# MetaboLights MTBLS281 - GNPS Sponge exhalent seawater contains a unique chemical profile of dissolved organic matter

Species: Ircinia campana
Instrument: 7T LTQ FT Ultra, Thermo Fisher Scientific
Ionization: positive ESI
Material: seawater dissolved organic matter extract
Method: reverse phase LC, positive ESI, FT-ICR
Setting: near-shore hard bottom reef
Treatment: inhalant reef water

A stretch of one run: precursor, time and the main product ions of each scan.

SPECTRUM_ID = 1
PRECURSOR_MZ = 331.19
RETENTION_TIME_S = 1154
189.234	2
217.228	3
235.225	3
237.157	2
243.114	3
257.216	4
267.057	7
271.093	5
273.061	2
275.034	2
283.086	3
285.068	16
289.184	3
293.103	2
295.222	13
303.126	7
312.302	2
313.128	100
$$$$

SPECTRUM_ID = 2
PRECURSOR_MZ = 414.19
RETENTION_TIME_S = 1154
304.246	11
306.235	11
334.198	8
340.018	7
342.201	7
350.140	29
351.145	15
352.411	8
360.314	23
368.102	78
369.135	25
370.238	7
378.189	46
383.308	8
386.007	16
395.280	14
396.137	100
397.056	18
$$$$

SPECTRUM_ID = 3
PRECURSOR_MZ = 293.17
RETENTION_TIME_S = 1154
193.071	3
205.091	3
215.097	4
219.153	30
220.165	12
221.073	3
229.223	3
233.230	5
236.980	4
247.170	20
249.222	5
251.078	4
257.110	17
263.095	3
265.086	9
272.032	4
275.067	100
276.037	8
$$$$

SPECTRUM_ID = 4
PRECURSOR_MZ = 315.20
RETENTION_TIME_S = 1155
159.115	4
189.079	6
197.191	5
202.981	6
213.141	9
231.157	4
241.110	17
255.156	20
255.991	5
259.026	6
269.176	29
271.249	7
273.039	6
279.229	19
287.153	9
297.168	100
298.280	5
300.019	4
$$$$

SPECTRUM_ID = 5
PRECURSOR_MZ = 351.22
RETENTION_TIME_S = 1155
205.166	4
209.112	3
226.944	2
271.074	3
287.147	6
291.156	7
297.077	2
305.131	11
306.192	7
307.175	10
309.205	4
315.186	21
319.240	4
321.007	5
323.097	2
332.185	6
333.048	100
334.035	7
$$$$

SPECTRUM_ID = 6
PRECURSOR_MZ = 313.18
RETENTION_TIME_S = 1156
195.100	6
221.192	5
229.116	5
239.147	11
251.220	5
253.095	13
255.258	13
257.190	7
267.095	26
269.155	5
270.221	10
271.127	10
277.144	14
281.081	7
283.121	5
285.251	17
295.030	100
296.079	5
$$$$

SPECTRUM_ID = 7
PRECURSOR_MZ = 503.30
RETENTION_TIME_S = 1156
155.154	4
375.212	6
413.237	4
425.275	6
438.836	4
441.270	7
443.297	6
449.203	6
455.275	5
457.239	12
458.231	4
459.108	20
467.149	16
468.061	9
473.300	8
485.065	100
485.735	4
486.281	14
$$$$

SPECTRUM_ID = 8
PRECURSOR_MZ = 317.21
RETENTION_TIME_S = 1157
187.105	4
189.054	11
205.222	2
215.116	3
221.262	3
239.126	6
243.185	8
253.052	6
257.037	8
259.146	3
261.246	3
271.112	25
272.984	3
275.131	4
281.159	11
287.088	9
289.039	3
299.122	100
$$$$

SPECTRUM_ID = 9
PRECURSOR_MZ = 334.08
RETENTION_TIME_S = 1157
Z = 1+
193.069	7
269.198	12
271.138	18
272.032	14
275.224	7
287.127	34
288.067	15
289.122	22
292.115	11
297.232	26
298.296	15
302.230	6
303.271	6
304.146	11
306.214	13
315.106	80
316.136	100
317.138	35
$$$$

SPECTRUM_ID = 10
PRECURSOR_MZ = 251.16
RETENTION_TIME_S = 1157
177.021	5
189.221	3
191.063	8
191.934	4
193.127	2
195.046	2
205.078	14
205.963	3
207.021	6
209.067	7
215.163	7
219.132	10
221.130	2
223.043	5
233.048	100
234.015	7
236.210	3
$$$$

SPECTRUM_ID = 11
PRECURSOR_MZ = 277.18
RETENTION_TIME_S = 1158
149.042	4
183.157	3
203.125	4
213.042	5
215.126	5
217.147	13
219.185	3
221.040	9
231.125	23
233.127	6
234.082	3
235.142	18
241.037	14
247.116	6
249.075	8
259.116	100
260.091	6
262.026	4
$$$$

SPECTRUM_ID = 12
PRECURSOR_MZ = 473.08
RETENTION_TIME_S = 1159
208.949	7
248.976	19
251.210	6
297.075	11
315.157	60
327.336	7
395.055	9
409.159	7
413.103	11
415.250	6
427.083	34
427.949	6
435.967	10
437.163	32
445.063	8
453.519	7
454.278	56
455.249	100
$$$$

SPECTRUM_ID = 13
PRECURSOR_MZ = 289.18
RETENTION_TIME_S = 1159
150.946	4
187.179	5
189.062	4
205.144	6
217.181	6
225.285	5
229.138	9
233.118	6
243.155	32
244.303	5
245.264	8
246.995	6
248.161	5
253.166	12
261.106	9
270.154	3
271.112	100
272.187	5
$$$$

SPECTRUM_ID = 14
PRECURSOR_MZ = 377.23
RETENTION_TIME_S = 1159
231.034	4
303.044	4
313.221	11
315.166	4
321.260	3
323.242	6
330.736	13
331.357	14
332.297	6
333.182	4
341.080	19
346.054	3
347.038	8
348.333	4
349.152	4
358.261	14
359.150	100
360.182	11
$$$$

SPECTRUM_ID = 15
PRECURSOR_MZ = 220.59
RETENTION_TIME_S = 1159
109.965	7
160.181	10
161.024	19
164.118	8
174.071	22
175.073	26
176.163	18
177.130	17
178.118	25
179.133	19
185.235	8
191.126	7
192.102	20
193.101	23
202.065	93
203.085	100
204.024	30
206.101	7
$$$$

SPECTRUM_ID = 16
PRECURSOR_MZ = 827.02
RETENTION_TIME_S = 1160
376.448	19
433.224	25
456.340	19
570.864	28
680.748	38
699.565	39
728.907	23
753.661	24
755.417	20
769.727	43
778.238	25
790.409	29
791.011	21
794.482	30
797.368	34
808.197	53
809.317	100
810.158	22
$$$$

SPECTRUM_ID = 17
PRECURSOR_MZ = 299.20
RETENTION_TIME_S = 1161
171.165	5
195.101	5
196.976	7
211.141	5
225.204	8
235.291	6
239.158	14
240.104	5
241.137	8
243.056	9
251.176	5
253.268	29
256.191	9
257.199	11
263.028	16
269.143	6
271.081	20
281.049	100
$$$$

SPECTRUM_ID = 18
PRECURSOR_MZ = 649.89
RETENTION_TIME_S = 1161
313.156	14
479.229	12
522.118	14
562.667	16
568.800	13
589.184	12
591.195	13
601.005	12
602.985	13
604.259	12
605.240	17
613.280	21
621.414	14
631.220	100
632.112	51
632.666	14
637.882	15
640.687	14
$$$$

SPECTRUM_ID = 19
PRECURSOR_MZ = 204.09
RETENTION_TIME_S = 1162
125.883	66
137.960	11
143.891	6
157.898	3
160.121	3
161.991	5
167.909	32
176.089	8
185.994	100
187.127	3
$$$$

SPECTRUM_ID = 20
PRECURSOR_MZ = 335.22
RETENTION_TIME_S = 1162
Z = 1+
205.118	3
225.273	3
243.065	3
247.146	2
249.182	2
271.090	6
273.078	3
275.214	7
276.172	2
289.102	19
291.187	2
293.053	4
299.137	15
303.082	3
305.331	3
307.037	3
317.090	100
318.139	6
$$$$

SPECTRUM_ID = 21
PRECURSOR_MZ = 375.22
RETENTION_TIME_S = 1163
247.167	4
287.160	5
293.033	5
311.120	5
313.330	6
315.134	5
321.262	4
328.117	6
329.172	13
330.119	5
331.303	8
338.293	5
339.195	16
345.088	9
346.372	3
356.162	15
357.142	100
358.088	9
$$$$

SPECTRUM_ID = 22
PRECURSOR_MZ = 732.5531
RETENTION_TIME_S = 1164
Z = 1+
282.958	21
394.321	17
496.417	13
596.409	16
614.155	16
616.674	23
650.327	22
653.317	21
655.596	15
668.897	38
688.373	14
696.390	91
697.278	57
701.486	14
710.442	29
713.904	100
714.774	37
715.538	18
$$$$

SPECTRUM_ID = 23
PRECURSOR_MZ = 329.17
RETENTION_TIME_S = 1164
175.015	4
217.143	4
245.105	41
250.940	14
252.972	25
255.178	6
269.167	13
271.215	4
283.087	14
283.948	5
284.993	10
287.123	5
293.254	15
296.964	7
299.197	9
310.376	5
311.152	100
312.162	5
$$$$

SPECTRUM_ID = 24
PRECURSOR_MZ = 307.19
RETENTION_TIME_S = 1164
173.067	2
195.212	4
210.953	3
219.140	8
245.170	5
247.078	5
248.139	2
249.061	3
261.109	20
263.249	3
265.133	6
271.230	13
275.276	3
277.190	2
279.236	3
288.067	2
289.101	100
290.171	5
$$$$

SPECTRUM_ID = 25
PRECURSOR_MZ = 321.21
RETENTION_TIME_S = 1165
150.937	2
233.081	4
239.156	3
243.243	4
245.068	4
247.054	3
257.150	5
261.149	10
267.107	3
273.066	4
275.041	18
276.235	5
277.039	6
279.138	5
285.221	15
289.040	4
293.119	6
303.137	100
$$$$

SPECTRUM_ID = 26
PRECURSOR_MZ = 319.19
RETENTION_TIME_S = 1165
139.110	7
179.223	3
180.151	4
181.068	4
193.203	5
205.119	4
219.133	4
221.131	18
223.126	5
227.263	4
259.168	5
261.036	3
273.188	15
275.301	4
282.749	3
283.251	11
289.147	7
301.159	100
$$$$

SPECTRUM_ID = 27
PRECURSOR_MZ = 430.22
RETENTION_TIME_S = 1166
222.155	4
310.237	12
334.197	5
348.320	4
356.206	4
366.077	4
367.252	4
370.004	8
371.290	4
384.206	19
385.182	5
394.212	12
395.119	5
399.117	4
411.262	15
412.134	100
412.883	4
413.407	6
$$$$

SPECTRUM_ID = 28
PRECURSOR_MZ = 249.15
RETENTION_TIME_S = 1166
147.106	5
160.999	8
165.147	6
175.053	6
179.047	5
189.058	18
191.114	4
193.007	10
203.053	19
205.120	6
206.128	4
207.120	14
213.037	5
219.170	10
221.052	9
231.040	100
232.150	6
249.148	29
$$$$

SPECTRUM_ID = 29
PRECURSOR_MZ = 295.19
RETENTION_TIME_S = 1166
146.938	2
183.077	3
199.152	3
207.156	3
213.027	3
219.192	2
221.080	4
223.140	3
235.022	5
249.065	17
250.143	3
251.161	6
253.183	6
259.095	10
263.048	3
267.105	9
277.144	100
278.144	11
$$$$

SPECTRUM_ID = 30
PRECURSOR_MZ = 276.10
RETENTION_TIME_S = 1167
145.973	7
186.043	9
188.977	12
202.019	12
203.199	9
214.180	9
216.205	10
217.244	15
228.164	8
230.075	34
232.113	7
234.215	8
240.250	6
246.150	11
248.144	28
257.107	35
258.081	100
259.013	14
$$$$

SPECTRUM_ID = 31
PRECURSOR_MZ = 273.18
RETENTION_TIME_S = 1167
133.105	10
167.052	5
172.102	5
196.001	5
201.234	3
211.211	4
213.106	11
215.238	5
217.160	6
227.057	23
228.091	6
229.150	6
231.117	10
237.269	7
245.125	19
255.121	100
256.130	4
258.001	5
$$$$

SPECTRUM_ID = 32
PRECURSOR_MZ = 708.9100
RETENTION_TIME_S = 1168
442.379	20
464.897	22
466.546	15
489.374	15
548.162	19
563.381	15
581.390	13
582.115	15
613.365	12
629.159	27
647.375	17
660.234	18
664.176	19
665.347	27
673.351	19
688.198	12
690.326	100
691.097	78
$$$$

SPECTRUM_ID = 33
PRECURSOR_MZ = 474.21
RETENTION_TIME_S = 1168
263.194	7
277.303	8
347.251	9
369.092	7
383.088	7
393.062	13
411.318	11
412.308	7
427.292	11
429.012	44
433.031	14
437.181	25
438.178	19
439.146	12
443.181	12
455.116	100
456.119	73
457.036	19
$$$$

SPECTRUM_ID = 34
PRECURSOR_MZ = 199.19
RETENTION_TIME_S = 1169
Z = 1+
71.047	9
82.916	12
83.980	17
96.901	14
98.035	14
108.045	8
115.117	10
122.032	8
124.971	9
143.140	11
153.049	12
155.052	10
157.132	21
157.949	7
163.100	14
171.098	21
181.031	100
181.941	17
$$$$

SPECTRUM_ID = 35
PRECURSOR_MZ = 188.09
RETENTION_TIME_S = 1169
83.894	5
99.105	3
111.052	10
120.996	2
124.058	4
126.000	48
128.060	5
139.941	2
142.109	18
145.994	20
152.017	9
155.990	3
157.987	2
160.091	12
169.987	100
171.053	6
173.162	6
$$$$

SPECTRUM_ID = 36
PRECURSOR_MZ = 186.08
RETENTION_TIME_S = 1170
60.017	2
123.999	2
125.923	23
126.992	6
130.166	4
137.994	3
140.056	4
141.970	4
143.977	24
156.113	3
158.105	6
167.954	100
$$$$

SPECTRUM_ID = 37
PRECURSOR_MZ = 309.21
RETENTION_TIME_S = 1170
207.058	3
209.139	3
232.924	3
245.249	3
247.123	3
249.055	7
251.039	7
253.108	4
255.223	3
259.128	4
263.041	14
265.080	7
273.081	18
279.130	3
281.030	14
290.363	3
291.084	100
292.188	6
$$$$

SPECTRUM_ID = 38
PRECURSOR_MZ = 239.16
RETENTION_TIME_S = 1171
137.029	10
146.996	17
150.975	5
153.057	6
163.001	6
165.082	29
175.179	9
177.218	4
178.994	11
183.171	6
193.177	31
194.020	4
195.059	3
197.102	13
203.204	9
210.973	31
221.015	100
222.053	6
$$$$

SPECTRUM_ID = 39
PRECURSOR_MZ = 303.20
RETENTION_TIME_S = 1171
163.124	4
187.175	3
203.157	3
215.061	3
229.080	6
243.221	11
245.053	6
247.204	3
257.053	16
258.006	3
259.080	5
261.070	3
267.093	15
273.246	5
275.237	10
285.143	100
286.094	3
303.196	8
$$$$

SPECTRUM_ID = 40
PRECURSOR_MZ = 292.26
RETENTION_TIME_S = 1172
182.020	8
189.001	4
217.193	4
219.149	100
220.073	4
232.188	10
233.158	5
246.276	11
246.998	7
248.295	5
250.238	12
251.114	3
256.129	8
260.236	6
261.115	4
264.042	10
274.152	59
275.065	12
$$$$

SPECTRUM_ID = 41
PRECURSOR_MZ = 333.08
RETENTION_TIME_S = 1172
259.169	5
271.033	12
273.205	8
287.095	24
288.144	5
289.188	7
297.101	22
305.143	15
314.203	13
315.179	100
$$$$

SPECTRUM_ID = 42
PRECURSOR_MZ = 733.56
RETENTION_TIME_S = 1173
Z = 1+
320.996	11
389.050	13
395.995	11
448.977	13
453.227	12
487.229	20
527.424	11
670.929	10
679.466	26
689.329	38
692.117	13
697.235	42
700.255	22
703.294	21
704.228	13
714.919	100
715.751	62
716.471	11
$$$$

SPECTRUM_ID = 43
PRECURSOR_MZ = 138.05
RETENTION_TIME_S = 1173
55.961	3
66.959	5
68.999	10
84.955	2
94.902	12
95.950	100
96.971	81
109.102	6
109.914	43
110.959	4
119.933	43
120.947	25
$$$$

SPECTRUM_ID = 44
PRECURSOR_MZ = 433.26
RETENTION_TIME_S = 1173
259.062	5
305.032	6
313.293	5
337.068	4
369.291	3
371.309	4
373.200	6
379.235	10
387.090	12
388.142	5
389.011	5
391.196	4
395.156	5
397.208	21
403.103	5
414.264	7
415.143	100
416.286	11
$$$$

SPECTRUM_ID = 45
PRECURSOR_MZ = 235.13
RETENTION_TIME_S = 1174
81.031	5
113.083	2
123.040	100
135.165	2
151.167	2
161.025	2
173.035	2
175.102	5
176.022	5
179.089	19
189.130	6
190.156	3
191.082	3
193.095	8
198.951	3
207.125	7
217.065	38
217.880	5
$$$$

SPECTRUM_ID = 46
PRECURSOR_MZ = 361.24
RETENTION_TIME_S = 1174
201.134	4
231.014	3
269.215	3
283.285	4
297.222	7
299.090	4
301.095	14
307.226	3
314.223	5
315.037	13
317.165	6
318.093	5
325.113	21
331.275	10
333.165	5
342.097	8
343.071	100
344.306	5
$$$$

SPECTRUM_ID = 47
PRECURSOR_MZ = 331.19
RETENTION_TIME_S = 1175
165.181	3
229.240	3
243.161	5
252.913	9
255.033	4
257.165	4
260.136	3
267.107	4
269.151	7
271.068	11
273.141	6
285.147	19
287.230	4
295.062	14
299.011	4
301.206	5
303.187	4
313.100	100
$$$$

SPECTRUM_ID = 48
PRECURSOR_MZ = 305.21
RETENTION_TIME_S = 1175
149.134	3
156.892	3
161.026	3
217.147	7
219.072	3
227.156	6
231.032	4
241.087	3
243.255	3
245.176	7
247.200	7
259.064	16
260.998	10
269.221	16
275.037	3
277.194	13
287.050	100
288.108	10
$$$$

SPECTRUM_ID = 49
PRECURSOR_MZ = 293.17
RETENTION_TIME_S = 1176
167.090	6
181.133	4
182.075	27
183.186	5
204.756	4
215.136	5
219.075	15
220.098	10
233.099	10
243.132	4
247.142	29
249.161	7
251.126	7
257.254	12
265.188	9
274.209	5
275.092	100
276.167	7
$$$$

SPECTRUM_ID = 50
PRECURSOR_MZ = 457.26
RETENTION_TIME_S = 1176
279.157	4
329.366	6
357.243	5
365.142	5
375.459	5
393.146	15
397.263	10
408.984	12
411.286	14
412.184	16
413.404	12
421.237	34
424.763	5
427.108	7
438.239	14
439.145	100
440.007	16
448.257	4
$$$$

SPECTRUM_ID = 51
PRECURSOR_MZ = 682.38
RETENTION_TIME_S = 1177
320.199	15
347.085	39
351.047	27
363.055	22
554.642	15
563.410	17
586.180	49
594.051	17
619.364	45
622.533	13
632.081	20
638.113	17
646.411	24
647.025	39
651.418	14
663.593	19
664.313	68
665.051	100
$$$$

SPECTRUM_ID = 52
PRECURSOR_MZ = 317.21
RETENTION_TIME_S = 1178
175.185	3
187.132	3
197.131	4
211.100	4
217.049	4
219.217	6
227.078	4
253.178	8
257.228	11
261.221	6
269.124	5
271.220	25
273.182	6
281.120	19
287.183	6
289.124	6
299.085	100
300.118	5
$$$$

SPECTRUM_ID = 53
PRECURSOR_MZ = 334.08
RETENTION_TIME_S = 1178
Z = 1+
145.091	4
269.274	4
271.259	7
272.071	5
273.343	10
286.086	5
287.204	22
288.185	14
289.139	7
290.055	12
297.161	18
298.156	19
301.156	5
305.172	5
306.212	6
315.177	100
316.068	76
317.239	12
$$$$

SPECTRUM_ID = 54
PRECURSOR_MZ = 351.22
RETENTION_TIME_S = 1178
194.980	3
218.088	5
224.118	3
255.014	3
277.131	6
281.313	3
287.302	3
291.219	9
293.034	3
305.234	15
307.156	7
309.184	3
315.185	24
318.969	6
323.044	4
332.108	6
333.017	100
334.221	7
$$$$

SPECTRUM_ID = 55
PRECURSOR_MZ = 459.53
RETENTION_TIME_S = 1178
313.232	5
331.284	4
332.218	4
353.072	3
377.258	4
385.060	6
395.159	6
397.269	9
411.847	3
413.063	11
413.994	7
415.065	11
416.243	3
423.181	17
424.211	4
429.096	11
441.154	100
442.270	17
$$$$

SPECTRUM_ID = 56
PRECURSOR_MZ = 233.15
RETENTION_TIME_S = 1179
130.996	6
133.104	3
145.083	11
149.098	6
169.166	3
171.062	3
175.077	8
177.022	22
187.068	31
188.043	10
189.143	14
190.896	80
192.104	7
202.063	3
203.093	4
205.106	9
215.080	100
216.234	11
$$$$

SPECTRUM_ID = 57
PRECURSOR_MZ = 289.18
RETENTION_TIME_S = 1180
147.086	4
171.185	8
173.132	4
176.909	3
201.225	3
215.161	18
225.205	3
227.248	3
229.172	11
230.271	3
231.048	5
233.104	5
243.139	14
245.085	3
247.047	4
253.183	9
260.986	6
271.073	100
$$$$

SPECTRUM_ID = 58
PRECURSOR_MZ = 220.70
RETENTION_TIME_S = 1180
136.973	6
149.119	11
151.065	9
160.955	28
165.101	17
167.174	11
174.030	15
175.040	22
176.096	7
176.997	21
178.094	20
179.154	29
185.096	11
192.237	14
193.192	19
202.096	100
203.037	90
204.250	16
$$$$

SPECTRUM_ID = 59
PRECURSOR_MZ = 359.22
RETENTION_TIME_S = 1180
237.231	6
245.183	4
258.061	35
285.054	6
295.230	4
299.328	6
300.160	4
303.208	4
311.102	5
313.024	27
314.086	19
315.085	11
323.207	20
327.150	5
329.092	8
331.255	5
341.144	100
342.238	8
$$$$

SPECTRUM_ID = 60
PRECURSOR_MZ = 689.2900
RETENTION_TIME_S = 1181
269.185	19
505.182	20
541.509	14
549.472	13
571.508	14
598.223	15
609.316	32
612.993	13
626.815	26
634.654	16
652.312	22
653.290	32
657.134	18
658.617	21
670.174	46
670.781	57
671.350	100
673.524	28
$$$$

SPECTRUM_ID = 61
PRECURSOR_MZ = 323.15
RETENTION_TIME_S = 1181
187.179	3
195.002	11
236.139	3
247.091	3
249.056	6
251.098	52
259.093	4
263.127	29
265.221	9
267.155	5
277.132	27
278.073	5
279.177	4
287.073	14
291.187	12
295.155	23
304.234	6
305.128	100
$$$$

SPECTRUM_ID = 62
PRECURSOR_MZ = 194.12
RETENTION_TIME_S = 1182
135.025	3
147.922	3
151.961	5
152.934	6
166.031	100
176.028	13
177.099	3
178.978	20
$$$$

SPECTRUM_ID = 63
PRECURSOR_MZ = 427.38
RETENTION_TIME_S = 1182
179.956	7
206.058	7
253.212	6
269.055	17
299.166	4
339.176	9
367.127	6
369.206	4
372.870	5
381.250	15
382.337	6
383.279	8
384.367	12
391.069	11
392.199	5
397.272	7
409.119	100
409.992	18
$$$$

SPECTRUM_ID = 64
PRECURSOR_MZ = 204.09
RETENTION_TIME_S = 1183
125.958	69
137.963	11
144.026	4
162.179	2
167.946	33
176.079	7
185.974	100
186.875	2
$$$$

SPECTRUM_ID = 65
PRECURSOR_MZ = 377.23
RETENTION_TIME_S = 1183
295.087	5
299.248	3
305.231	5
311.052	5
312.999	3
315.191	4
317.170	6
321.175	3
330.245	3
331.160	13
331.982	6
333.290	5
341.198	18
345.131	3
347.263	12
358.198	12
359.139	100
360.231	13
$$$$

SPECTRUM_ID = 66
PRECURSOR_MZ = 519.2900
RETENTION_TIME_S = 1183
335.280	6
357.353	7
401.995	7
415.271	6
417.437	6
437.013	7
456.428	14
464.900	8
465.440	7
471.177	11
473.267	18
475.296	18
481.048	10
482.938	8
483.462	19
489.433	6
501.162	100
502.267	15
$$$$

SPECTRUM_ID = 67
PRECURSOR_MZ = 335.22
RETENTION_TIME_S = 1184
189.167	2
190.998	2
243.080	2
257.069	3
265.308	4
270.999	7
273.124	7
275.153	6
279.091	3
281.310	3
288.978	14
290.339	5
291.130	4
293.283	4
299.204	17
307.145	5
317.077	100
318.010	4
$$$$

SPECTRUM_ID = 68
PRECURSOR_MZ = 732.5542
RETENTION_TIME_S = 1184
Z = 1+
338.263	15
371.167	19
411.457	26
413.403	17
496.168	16
604.165	30
623.235	24
652.169	23
666.300	30
670.135	42
672.066	18
678.471	21
687.353	14
697.309	18
702.353	27
709.269	27
714.299	100
715.277	78
$$$$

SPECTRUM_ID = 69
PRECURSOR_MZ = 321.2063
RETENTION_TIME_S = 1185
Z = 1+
183.085	2
231.103	2
232.926	3
239.162	2
245.104	3
247.085	4
257.172	4
259.119	5
261.134	9
267.167	2
275.045	21
285.188	15
289.028	2
291.113	3
293.206	8
302.365	2
303.096	100
304.191	4
$$$$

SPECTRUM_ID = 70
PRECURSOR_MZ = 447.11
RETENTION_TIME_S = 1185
301.221	2
383.014	5
387.206	4
393.190	3
401.169	12
402.343	4
403.269	3
404.999	4
410.250	4
411.122	8
417.217	5
428.266	26
429.140	41
431.168	13
432.139	61
433.201	11
437.183	3
447.108	100
$$$$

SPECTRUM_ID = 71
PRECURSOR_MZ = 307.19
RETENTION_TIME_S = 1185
167.067	5
195.068	7
219.123	25
221.181	4
233.019	4
243.156	4
245.269	4
247.166	6
249.044	5
261.091	15
263.056	4
264.921	8
271.153	12
277.067	4
279.218	5
288.107	6
289.126	100
290.149	8
$$$$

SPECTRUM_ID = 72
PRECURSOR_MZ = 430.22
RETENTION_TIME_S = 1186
191.065	7
192.027	5
220.022	5
276.238	5
310.284	13
311.303	5
330.097	8
348.120	6
356.203	5
366.224	5
368.221	8
384.136	19
385.243	12
394.231	16
401.309	4
411.183	17
412.124	100
413.003	12
$$$$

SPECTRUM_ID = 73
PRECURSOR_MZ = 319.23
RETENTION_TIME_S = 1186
177.088	3
221.260	4
227.031	3
235.242	3
239.152	3
243.203	3
245.308	3
257.261	6
259.181	7
261.095	6
273.125	22
275.133	6
283.239	18
289.196	4
291.144	5
301.099	100
301.669	3
302.245	5
$$$$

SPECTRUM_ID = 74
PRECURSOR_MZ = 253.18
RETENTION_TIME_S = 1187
163.068	2
174.923	5
193.093	4
197.114	6
207.154	11
209.037	4
210.115	3
211.043	11
217.118	6
225.121	10
234.171	2
235.099	100
236.037	6
238.061	3
$$$$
